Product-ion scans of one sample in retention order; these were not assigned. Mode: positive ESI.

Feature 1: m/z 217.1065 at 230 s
MAJOR [>33%]: 217.1045
MODERATE [8-33%]: 215.1091 199.1310 198.0492 185.8826 119.9660 115.9614 113.9464 108.0672
MINOR [<8%]: 148.9849

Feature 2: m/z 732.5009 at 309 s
MAJOR [>33%]: 318.2986
MODERATE [8-33%]: 319.3036 300.2864 270.2748
MINOR [<8%]: 526.2812 477.2137 365.1467 337.2339 320.3023 301.2872 286.1046 284.0899 282.2742 274.9004 264.2652 187.1373

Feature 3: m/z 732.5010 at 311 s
MAJOR [>33%]: 319.2990 318.2992
MODERATE [8-33%]: 316.3221 300.2916 282.2729 270.2776
MINOR [<8%]: 632.4630 493.7373 323.1231 309.1915 283.2826 273.7804 234.0492 228.9506 189.0958 166.0848 119.0832

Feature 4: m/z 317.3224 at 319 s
MAJOR [>33%]: 317.3210
MODERATE [8-33%]: 315.2179 313.0748 301.1248 300.2891 286.9395 278.0352 258.9486 193.1263 161.0513

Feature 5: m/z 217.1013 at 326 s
MAJOR [>33%]: 217.1047
MODERATE [8-33%]: 175.9063 132.9626 117.9573

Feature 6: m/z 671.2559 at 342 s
MAJOR [>33%]: 347.1261
MODERATE [8-33%]: 643.0297 579.6964 456.5457 450.1137 428.9926 371.2677 349.1273 348.1288 346.2224 323.1803 252.0695 221.1373
MINOR [<8%]: 631.8829 609.6852 481.1753 470.3483 375.1250 332.8873 314.9743 234.0583 213.2156

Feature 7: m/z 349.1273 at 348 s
MAJOR [>33%]: 347.1244
MODERATE [8-33%]: 269.2124 267.1715 241.1086 209.0803 161.1321 127.0737
MINOR [<8%]: 349.1312 324.9130 280.2014 266.9266 249.9176

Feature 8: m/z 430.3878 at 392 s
MAJOR [>33%]: 311.2936
MODERATE [8-33%]: 430.3874 428.7412 428.3090 427.3094 427.2683 371.1948 368.2542 341.2483 340.3342 313.2961 312.3014 309.1767 295.0132 280.0017 201.1284 192.8941
MINOR [<8%]: 388.9784 365.1580 314.2123

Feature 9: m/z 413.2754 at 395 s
MAJOR [>33%]: 411.3036 411.1929 410.3545 397.2073 396.2289 388.8490 374.1986 361.8970 361.3751 360.2381 347.0183 342.2425 335.9239 323.2517 308.1362 301.1418 271.1492 227.1246 216.8902 212.8469 208.0606 118.9139

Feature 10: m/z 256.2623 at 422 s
MAJOR [>33%]: 256.2615
MODERATE [8-33%]: 116.1048
MINOR [<8%]: 193.8676 81.0389

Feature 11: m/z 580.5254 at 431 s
MAJOR [>33%]: 580.5329
MODERATE [8-33%]: 578.6523 577.5148 577.3593 576.3110 546.7791 532.1920 499.1562 483.1315 471.2629 415.3044 414.2594 391.7288 341.2997 341.1895 310.0977 299.7561 295.0063 283.1620 263.2353 255.2272 244.0511

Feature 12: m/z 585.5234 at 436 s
MAJOR [>33%]: 304.2550
MODERATE [8-33%]: 583.4660 582.4438 520.9338 500.8461 441.3253 431.2196 412.0966 396.2090 384.0792 374.3395 367.9832 331.1550 305.2690 301.2144 249.1541 205.1163
MINOR [<8%]: 526.9244 341.2556 324.2249 307.2570 206.9204

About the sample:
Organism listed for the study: Homo sapiens
Acquired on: maXis
Dataset: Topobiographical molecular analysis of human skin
